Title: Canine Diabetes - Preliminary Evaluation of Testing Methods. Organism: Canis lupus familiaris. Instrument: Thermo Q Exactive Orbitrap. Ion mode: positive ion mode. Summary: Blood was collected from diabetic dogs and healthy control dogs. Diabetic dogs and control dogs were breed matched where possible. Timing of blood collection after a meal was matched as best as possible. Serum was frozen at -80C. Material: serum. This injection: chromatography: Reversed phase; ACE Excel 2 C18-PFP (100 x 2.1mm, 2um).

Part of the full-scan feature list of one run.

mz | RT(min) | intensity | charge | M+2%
424.3017 | 12.19 | 1.2e5 | 2 | -
864.6241 | 12.19 | 1.2e5 | 1 | -
538.8668 | 12.20 | 1.4e5 | - | -
536.3895 | 12.22 | 5.4e5 | 2 | -
92.5031 | 12.22 | 1.1e5 | - | -
419.3155 | 12.23 | 4.0e5 | 2 | -
527.8757 | 12.23 | 2.4e5 | - | -
484.3835 | 12.23 | 2.1e5 | 1 | -
505.0258 | 12.23 | 1.1e5 | 3 | -
402.2890 | 12.23 | 1.0e5 | 2 | -
631.4449 | 12.24 | 2.8e5 | 2 | -
820.5980 | 12.24 | 1.9e5 | 1 | -
622.9359 | 12.24 | 1.2e5 | 2 | -
539.3687 | 12.24 | 8.9e4 | 2 | -
410.8022 | 12.26 | 2.1e5 | 2 | -
421.7929 | 12.26 | 1.7e5 | 2 | -
376.2009 | 12.26 | 1.6e5 | 1 | -
633.9274 | 12.26 | 9.3e4 | 2 | -
89.0081 | 12.27 | 3.1e5 | - | -
630.4775 | 12.27 | 2.5e5 | - | -
110.9884 | 12.27 | 1.3e5 | - | -
601.4239 | 12.27 | 9.3e4 | 2 | -
505.8628 | 12.29 | 2.5e5 | 2 | -
540.4095 | 12.29 | 2.4e5 | 1 | -
497.3494 | 12.29 | 1.1e5 | 2 | -
611.9131 | 12.29 | 9.0e4 | - | -
514.3761 | 12.30 | 6.3e5 | 2 | -
516.8536 | 12.30 | 1.6e5 | 2 | -
99.0138 | 12.30 | 1.4e5 | - | -
726.5098 | 12.30 | 1.0e5 | 2 | -
111.0550 | 12.30 | 7.9e4 | - | -
609.4360 | 12.31 | 4.0e5 | 2 | -
704.4955 | 12.31 | 1.5e5 | 2 | -
600.9221 | 12.31 | 1.2e5 | 1 | -
553.7240 | 12.31 | 9.7e4 | 3 | -
492.3630 | 12.33 | 6.4e5 | 2 | -
776.5719 | 12.33 | 2.3e5 | 1 | -
483.8496 | 12.33 | 2.3e5 | 1 | -
373.2937 | 12.33 | 1.8e5 | - | -
413.2857 | 12.33 | 1.7e5 | - | -
475.3365 | 12.33 | 1.0e5 | 3 | -
490.6853 | 12.33 | 8.6e4 | - | -
592.4105 | 12.33 | 8.1e4 | 2 | -
129.1272 | 12.34 | 7.7e5 | - | -
111.1165 | 12.34 | 2.0e5 | - | -
183.1740 | 12.34 | 1.8e5 | - | -
494.8405 | 12.34 | 1.6e5 | - | -
255.1948 | 12.34 | 1.1e5 | - | -
277.1770 | 12.34 | 9.6e4 | - | -
539.3811 | 12.34 | 8.3e4 | 3 | -
89.0081 | 12.36 | 3.0e5 | - | -
329.0042 | 12.36 | 2.0e5 | - | -
327.0071 | 12.36 | 1.9e5 | - | -
484.3509 | 12.37 | 1.2e5 | - | -
587.4216 | 12.38 | 3.9e5 | 2 | -
578.9096 | 12.38 | 1.6e5 | 2 | -
493.3661 | 12.38 | 1.2e5 | - | -
388.7892 | 12.38 | 1.1e5 | - | -
399.7807 | 12.38 | 8.5e4 | 2 | -
539.0483 | 12.38 | 8.2e4 | - | -
177.0542 | 12.39 | 6.8e5 | - | -
223.0959 | 12.39 | 6.8e5 | - | -
682.4838 | 12.39 | 2.2e5 | 2 | -
149.0231 | 12.39 | 1.6e5 | - | -
589.9004 | 12.39 | 1.2e5 | 2 | -
92.5031 | 12.39 | 1.1e5 | - | -
495.3420 | 12.39 | 9.6e4 | - | -
354.2840 | 12.41 | 8.4e5 | 1 | -
380.2550 | 12.41 | 2.6e5 | - | -
660.4701 | 12.41 | 2.2e5 | 2 | -
586.4516 | 12.41 | 2.1e5 | - | -
102.0614 | 12.41 | 1.6e5 | - | -
453.3229 | 12.41 | 1.2e5 | 2 | -
163.1326 | 12.41 | 1.1e5 | - | -
567.8874 | 12.42 | 1.4e5 | - | -
462.3378 | 12.42 | 1.3e5 | 2 | -
297.2416 | 12.42 | 9.8e4 | - | -
548.3836 | 12.42 | 9.8e4 | - | -
733.5493 | 12.42 | 7.9e4 | - | -
191.1426 | 12.44 | 7.1e5 | - | -
565.4098 | 12.44 | 4.8e5 | 1 | -
299.1245 | 12.44 | 1.7e5 | - | -
272.2576 | 12.44 | 1.5e5 | - | -
277.1427 | 12.44 | 1.5e5 | - | -
213.1480 | 12.45 | 1.2e5 | - | -
195.1374 | 12.45 | 7.8e4 | - | -
470.3498 | 12.46 | 5.3e5 | 2 | -
461.8363 | 12.46 | 2.2e5 | - | -
472.8276 | 12.46 | 1.9e5 | 2 | -
534.8837 | 12.46 | 1.9e5 | 2 | -
556.8965 | 12.46 | 1.8e5 | 2 | -
288.2890 | 12.46 | 1.3e5 | - | -
651.9566 | 12.46 | 8.2e4 | 2 | -
509.6982 | 12.46 | 7.9e4 | 3 | -
543.3966 | 12.48 | 5.4e5 | 2 | -
89.0081 | 12.48 | 3.8e5 | - | -
278.2083 | 12.48 | 3.5e5 | 1 | -
565.9116 | 12.48 | 2.8e5 | 2 | -
732.5457 | 12.48 | 2.3e5 | - | -
544.3388 | 12.48 | 1.7e5 | 1 | -
99.0137 | 12.48 | 1.6e5 | - | -
545.8746 | 12.48 | 1.4e5 | 2 | -
568.3906 | 12.48 | 1.0e5 | - | -
629.9438 | 12.49 | 1.0e5 | 2 | -
661.4734 | 12.49 | 8.2e4 | - | -
439.8230 | 12.50 | 2.3e5 | 2 | -
311.1845 | 12.50 | 1.5e5 | 1 | -
526.3693 | 12.50 | 1.2e5 | 2 | -
200.2005 | 12.50 | 1.1e5 | - | -
495.0229 | 12.50 | 9.7e4 | 3 | -
211.1687 | 12.50 | 9.0e4 | - | -
235.1323 | 12.50 | 8.7e4 | - | -
448.3365 | 12.52 | 4.9e5 | 2 | -
638.4574 | 12.52 | 2.7e5 | 2 | -
423.2954 | 12.52 | 1.9e5 | - | -
92.5031 | 12.52 | 1.6e5 | - | -
405.2846 | 12.52 | 1.6e5 | - | -
544.3996 | 12.52 | 1.5e5 | - | -
228.1195 | 12.53 | 6.8e5 | - | -
257.6190 | 12.53 | 2.8e5 | - | -
450.8140 | 12.53 | 1.7e5 | 2 | -
434.3111 | 12.53 | 1.3e5 | - | -
607.9303 | 12.53 | 1.1e5 | 2 | -
878.6398 | 12.53 | 1.1e5 | 1 | -
524.3690 | 12.53 | 1.0e5 | - | -
431.3101 | 12.53 | 9.8e4 | 2 | -
256.2263 | 12.54 | 3.8e5 | 1 | -
616.4440 | 12.54 | 3.2e5 | 1 | -
711.5040 | 12.54 | 1.4e5 | 2 | -
199.1688 | 12.56 | 8.6e5 | 1 | -
468.3075 | 12.56 | 8.1e5 | 1 | -
209.1531 | 12.56 | 7.7e5 | - | -
111.1165 | 12.56 | 5.1e5 | - | -
217.1793 | 12.56 | 2.4e5 | - | -
502.2920 | 12.56 | 1.1e5 | - | -
274.1437 | 12.56 | 9.6e4 | - | -
512.8704 | 12.57 | 1.8e5 | 2 | -
193.1219 | 12.57 | 1.6e5 | - | -
504.3571 | 12.57 | 9.5e4 | 2 | -
521.3835 | 12.59 | 4.8e5 | 2 | -
70.0124 | 12.59 | 2.7e5 | - | -
616.9455 | 12.59 | 2.2e5 | 2 | -
476.2765 | 12.59 | 1.1e5 | - | -
529.0450 | 12.59 | 8.5e4 | - | -
688.5196 | 12.60 | 1.8e5 | - | -
542.4247 | 12.60 | 1.4e5 | - | -
523.8615 | 12.60 | 1.3e5 | - | -
110.9878 | 12.60 | 1.3e5 | - | -
834.6141 | 12.60 | 1.2e5 | 1 | -
618.9214 | 12.60 | 8.8e4 | 2 | -
89.0081 | 12.61 | 3.8e5 | - | -
110.9901 | 12.63 | 1.6e5 | - | -
598.4516 | 12.63 | 1.1e5 | - | -
191.1426 | 12.63 | 8.5e4 | - | -
278.6385 | 12.64 | 1.6e5 | - | -
501.8482 | 12.64 | 1.3e5 | 2 | -
428.8010 | 12.64 | 1.0e5 | 2 | -
311.1254 | 12.64 | 9.1e4 | - | -
287.6248 | 12.64 | 9.0e4 | - | -
409.2964 | 12.64 | 8.8e4 | 2 | -
518.3231 | 12.66 | 6.8e5 | 1 | -
594.4312 | 12.66 | 3.6e5 | 2 | -
689.4845 | 12.66 | 1.4e5 | 2 | -
417.8098 | 12.66 | 1.3e5 | 2 | -
499.3706 | 12.67 | 4.3e5 | 2 | -
542.3230 | 12.67 | 3.6e5 | 1 | -
290.2083 | 12.67 | 3.0e5 | - | -
426.3231 | 12.67 | 2.4e5 | 2 | -
268.2264 | 12.67 | 2.3e5 | - | -
490.8572 | 12.67 | 1.8e5 | 2 | -
585.9177 | 12.67 | 1.2e5 | 2 | -
596.9085 | 12.67 | 8.5e4 | - | -
180.1015 | 12.68 | 2.2e5 | - | -
667.4779 | 12.68 | 1.9e5 | 2 | -
299.2573 | 12.68 | 1.3e5 | - | -
482.3428 | 12.68 | 9.1e4 | 2 | -
317.2679 | 12.68 | 8.1e4 | - | -
219.1949 | 12.70 | 2.0e5 | - | -
236.2215 | 12.70 | 1.3e5 | - | -
572.4172 | 12.71 | 3.5e5 | 2 | -
368.2787 | 12.71 | 1.6e5 | - | -
574.8954 | 12.71 | 1.3e5 | 2 | -
563.9044 | 12.71 | 1.2e5 | 2 | -
790.5865 | 12.73 | 1.3e5 | 1 | -
644.4930 | 12.73 | 1.3e5 | - | -
102.0618 | 12.73 | 1.1e5 | - | -
90.0085 | 12.73 | 8.3e4 | - | -
479.8355 | 12.74 | 8.6e4 | - | -
208.0983 | 12.75 | 7.3e5 | 2 | -
197.1530 | 12.75 | 1.7e5 | - | -
468.8443 | 12.75 | 1.4e5 | 2 | -
432.2370 | 12.75 | 1.1e5 | - | -
225.1479 | 12.75 | 1.0e5 | - | -
102.0649 | 12.75 | 7.9e4 | - | -
437.1923 | 12.77 | 3.5e5 | 1 | -
299.2571 | 12.77 | 2.3e5 | - | -
281.2467 | 12.77 | 2.1e5 | - | -
645.4614 | 12.77 | 1.6e5 | 2 | -
219.1376 | 12.77 | 1.4e5 | - | -
415.2111 | 12.77 | 1.2e5 | - | -
219.1737 | 12.78 | 1.2e5 | - | -
550.4051 | 12.79 | 2.9e5 | 2 | -
197.5364 | 12.79 | 1.1e5 | - | -
477.3576 | 12.81 | 3.1e5 | 2 | -
92.5032 | 12.81 | 1.4e5 | - | -
541.8911 | 12.81 | 1.3e5 | 2 | -
183.1740 | 12.81 | 1.1e5 | - | -
516.3053 | 12.81 | 8.6e4 | - | -
623.9532 | 12.82 | 1.3e5 | 2 | -
614.9381 | 12.82 | 9.3e4 | 2 | -
552.8823 | 12.82 | 8.2e4 | 2 | -
185.6263 | 12.83 | 8.6e4 | - | -
104.1068 | 12.85 | 3.3e5 | - | -
266.6382 | 12.85 | 2.6e5 | 2 | -
275.6248 | 12.85 | 1.9e5 | 2 | -
227.1999 | 12.85 | 1.7e5 | - | -
249.1819 | 12.85 | 1.2e5 | - | -
214.2524 | 12.85 | 1.0e5 | - | -
274.6246 | 12.85 | 8.9e4 | - | -
623.4517 | 12.86 | 1.8e5 | - | -
530.8692 | 12.86 | 8.7e4 | 2 | -
746.5594 | 12.86 | 8.7e4 | - | -
478.2918 | 12.88 | 5.6e5 | 1 | -
92.5031 | 12.88 | 1.5e5 | - | -
446.8313 | 12.88 | 1.0e5 | - | -
143.1063 | 12.88 | 8.9e4 | - | -
109.0225 | 12.89 | 7.0e5 | - | -
89.0081 | 12.89 | 4.5e5 | - | -
299.2185 | 12.89 | 2.6e5 | - | -
294.2631 | 12.89 | 2.3e5 | - | -
455.3444 | 12.89 | 2.2e5 | 2 | -
251.1635 | 12.89 | 2.1e5 | - | -
277.2367 | 12.89 | 1.8e5 | - | -
502.2917 | 12.90 | 6.3e5 | 1 | -
528.3889 | 12.90 | 2.3e5 | 2 | -
696.4984 | 12.90 | 8.8e4 | 2 | -
270.6229 | 12.90 | 8.6e4 | - | -
601.4371 | 12.91 | 1.7e5 | 2 | -
519.8782 | 12.91 | 1.1e5 | 2 | -
457.8218 | 12.91 | 8.2e4 | - | -
265.1790 | 12.93 | 1.1e5 | - | -
281.2467 | 12.94 | 6.8e5 | 1 | -
228.1237 | 12.94 | 5.6e5 | - | -
219.1374 | 12.94 | 5.2e5 | - | -
317.2676 | 12.94 | 4.9e5 | - | -
255.1923 | 12.94 | 3.8e5 | - | -
185.1531 | 12.94 | 2.5e5 | - | -
233.2104 | 12.94 | 2.4e5 | - | -
229.1213 | 12.94 | 2.3e5 | - | -
339.2498 | 12.94 | 2.2e5 | - | -
227.1238 | 12.94 | 1.4e5 | - | -
484.3839 | 12.96 | 1.8e5 | 1 | -
279.6462 | 12.97 | 6.7e5 | 2 | -
288.6326 | 12.97 | 6.7e5 | 2 | -
542.3206 | 12.97 | 4.4e5 | 1 | -
289.6303 | 12.97 | 3.0e5 | - | -
287.6325 | 12.97 | 3.0e5 | 2 | -
287.1339 | 12.97 | 9.5e4 | - | -
433.3309 | 12.97 | 9.4e4 | 2 | -
184.0731 | 12.97 | 9.1e4 | - | -
674.4850 | 12.97 | 8.3e4 | - | -
300.6325 | 12.98 | 6.6e5 | 2 | -
291.6460 | 12.98 | 5.9e5 | 2 | -
233.1894 | 12.98 | 4.1e5 | - | -
566.3206 | 12.98 | 3.5e5 | - | -
299.6325 | 12.98 | 2.5e5 | - | -
301.6301 | 12.98 | 2.3e5 | 2 | -
299.1338 | 12.98 | 1.0e5 | - | -
579.9273 | 12.98 | 9.1e4 | - | -
293.2099 | 12.98 | 8.0e4 | - | -
440.3572 | 13.00 | 2.7e5 | 1 | -
277.2156 | 13.00 | 9.1e4 | - | -
227.2000 | 13.00 | 8.7e4 | - | -
215.9828 | 13.00 | 8.1e4 | - | -
250.1179 | 13.01 | 4.5e5 | - | -
258.6227 | 13.02 | 4.1e5 | - | -
259.1897 | 13.02 | 2.4e5 | - | -
506.3792 | 13.02 | 2.0e5 | 2 | -
266.6090 | 13.02 | 1.6e5 | - | -
99.0138 | 13.02 | 1.6e5 | - | -
579.4261 | 13.02 | 1.5e5 | 1 | -
500.2735 | 13.02 | 1.4e5 | - | -
482.3232 | 13.04 | 5.1e5 | 1 | -
267.6091 | 13.04 | 4.0e5 | 2 | -
396.3310 | 13.04 | 4.0e5 | 1 | -
279.6092 | 13.04 | 3.1e5 | 2 | -
270.6226 | 13.04 | 2.6e5 | - | -
526.2919 | 13.04 | 2.4e5 | - | -
268.6067 | 13.04 | 1.6e5 | - | -
278.6092 | 13.04 | 1.3e5 | - | -
280.6070 | 13.04 | 1.2e5 | - | -
652.4731 | 13.04 | 1.0e5 | 2 | -
197.1896 | 13.05 | 2.0e5 | - | -
111.0510 | 13.05 | 1.9e5 | - | -
401.2866 | 13.05 | 1.6e5 | 1 | -
111.5187 | 13.06 | 5.3e5 | - | -
89.0081 | 13.06 | 4.9e5 | - | -
92.5031 | 13.06 | 2.0e5 | - | -
209.1531 | 13.08 | 8.7e5 | 1 | -
255.2312 | 13.08 | 8.0e4 | - | -
484.3638 | 13.09 | 1.3e5 | - | -
301.6304 | 13.10 | 6.7e5 | 2 | -
568.3383 | 13.10 | 5.9e5 | 1 | -
352.3054 | 13.10 | 5.2e5 | 1 | -
357.2603 | 13.10 | 2.4e5 | 1 | -
335.2781 | 13.10 | 2.2e5 | 1 | -
202.5088 | 13.10 | 1.2e5 | - | -
102.0657 | 13.10 | 8.4e4 | - | -
104.1069 | 13.12 | 7.9e5 | 1 | -
84.0637 | 13.12 | 7.6e5 | - | -
299.6326 | 13.12 | 6.7e5 | 2 | -
287.1342 | 13.12 | 5.1e5 | - | -
120.0254 | 13.12 | 3.2e5 | - | -
299.1339 | 13.12 | 2.5e5 | - | -
548.2991 | 13.12 | 2.3e5 | 2 | -
290.6297 | 13.12 | 2.2e5 | 2 | -
560.2981 | 13.12 | 2.2e5 | 2 | -
539.3119 | 13.12 | 1.7e5 | - | -
121.0232 | 13.12 | 1.2e5 | - | -
84.0576 | 13.12 | 1.0e5 | - | -
559.2989 | 13.12 | 8.8e4 | - | -
630.4599 | 13.12 | 8.3e4 | 2 | -
271.6583 | 13.12 | 7.9e4 | - | -
239.1272 | 13.13 | 8.4e5 | 1 | -
295.1897 | 13.13 | 3.3e5 | 1 | -
291.2522 | 13.13 | 2.7e5 | 1 | -
197.1532 | 13.13 | 2.1e5 | 1 | -
557.4117 | 13.13 | 1.4e5 | 2 | -
528.3081 | 13.13 | 1.3e5 | - | -
217.1218 | 13.13 | 1.1e5 | - | -
286.6348 | 13.13 | 8.5e4 | - | -
308.2787 | 13.14 | 3.9e5 | 1 | -
263.1998 | 13.14 | 2.3e5 | - | -
484.8666 | 13.14 | 8.8e4 | - | -
228.2680 | 13.17 | 5.7e5 | 1 | -
297.2417 | 13.18 | 2.1e5 | - | -
440.3573 | 13.18 | 1.9e5 | - | -
279.2312 | 13.18 | 1.5e5 | - | -
247.2260 | 13.20 | 8.4e4 | - | -
253.1791 | 13.20 | 7.9e4 | - | -
94.0451 | 13.21 | 5.7e5 | - | -
570.3546 | 13.21 | 4.1e5 | 1 | -
199.1689 | 13.21 | 4.0e5 | 1 | -
313.2342 | 13.21 | 2.8e5 | 1 | -
269.2083 | 13.21 | 1.7e5 | 1 | -
174.9566 | 13.21 | 9.1e4 | - | -
91.0274 | 13.22 | 1.9e5 | - | -
250.1770 | 13.22 | 1.1e5 | - | -
90.0085 | 13.22 | 9.1e4 | - | -
195.9930 | 13.24 | 5.7e5 | - | -
396.3312 | 13.24 | 2.1e5 | - | -
401.2870 | 13.24 | 8.4e4 | - | -
89.0081 | 13.25 | 5.3e5 | - | -
223.9877 | 13.25 | 4.1e5 | - | -
528.3078 | 13.25 | 3.8e5 | 1 | 7
454.2917 | 13.25 | 2.0e5 | 1 | -
99.0138 | 13.25 | 1.7e5 | - | -
215.9829 | 13.25 | 9.0e4 | - | -
88.5089 | 13.25 | 8.8e4 | - | -
255.2311 | 13.26 | 3.7e5 | - | -
508.3387 | 13.26 | 1.5e5 | 1 | -
352.3062 | 13.29 | 2.6e5 | 1 | -
193.5036 | 13.29 | 1.7e5 | - | -
130.5215 | 13.30 | 7.6e5 | - | -
89.0081 | 13.30 | 5.4e5 | - | -
116.5240 | 13.30 | 2.9e5 | - | -
335.2782 | 13.30 | 1.3e5 | - | -
196.4934 | 13.30 | 1.0e5 | - | -
92.0062 | 13.30 | 8.5e4 | - | -
302.3045 | 13.32 | 7.3e5 | 1 | -
546.3542 | 13.32 | 2.6e5 | 1 | -
153.9930 | 13.32 | 8.6e4 | - | -
313.6400 | 13.33 | 2.6e5 | - | -
313.2346 | 13.33 | 2.1e5 | 1 | -
304.6538 | 13.33 | 1.7e5 | 2 | -
312.6403 | 13.33 | 9.0e4 | - | -
314.6383 | 13.33 | 8.4e4 | - | -
193.1219 | 13.33 | 7.8e4 | - | -
308.2787 | 13.34 | 2.2e5 | 1 | -
267.1712 | 13.34 | 2.2e5 | - | -
291.2521 | 13.34 | 1.5e5 | - | -
383.1665 | 13.34 | 1.1e5 | - | -
111.0544 | 13.34 | 1.1e5 | - | -
297.1458 | 13.36 | 6.2e5 | 2 | -
518.3208 | 13.36 | 3.9e5 | 1 | -
288.1594 | 13.36 | 3.0e5 | 2 | -
317.6589 | 13.36 | 1.8e5 | 2 | -
295.6472 | 13.36 | 1.2e5 | - | -
84.0637 | 13.37 | 4.3e5 | - | -
298.1433 | 13.37 | 2.2e5 | - | -
296.1457 | 13.37 | 2.2e5 | 2 | -
370.2941 | 13.37 | 2.2e5 | - | -
504.3071 | 13.37 | 1.0e5 | - | -
267.6456 | 13.37 | 8.7e4 | - | -
167.0699 | 13.39 | 1.0e6 | 1 | -
92.5032 | 13.39 | 2.0e5 | - | -
258.2785 | 13.39 | 1.8e5 | - | -
200.2004 | 13.39 | 1.4e5 | - | -
149.0595 | 13.39 | 1.3e5 | - | -
77.9986 | 13.39 | 8.4e4 | - | -
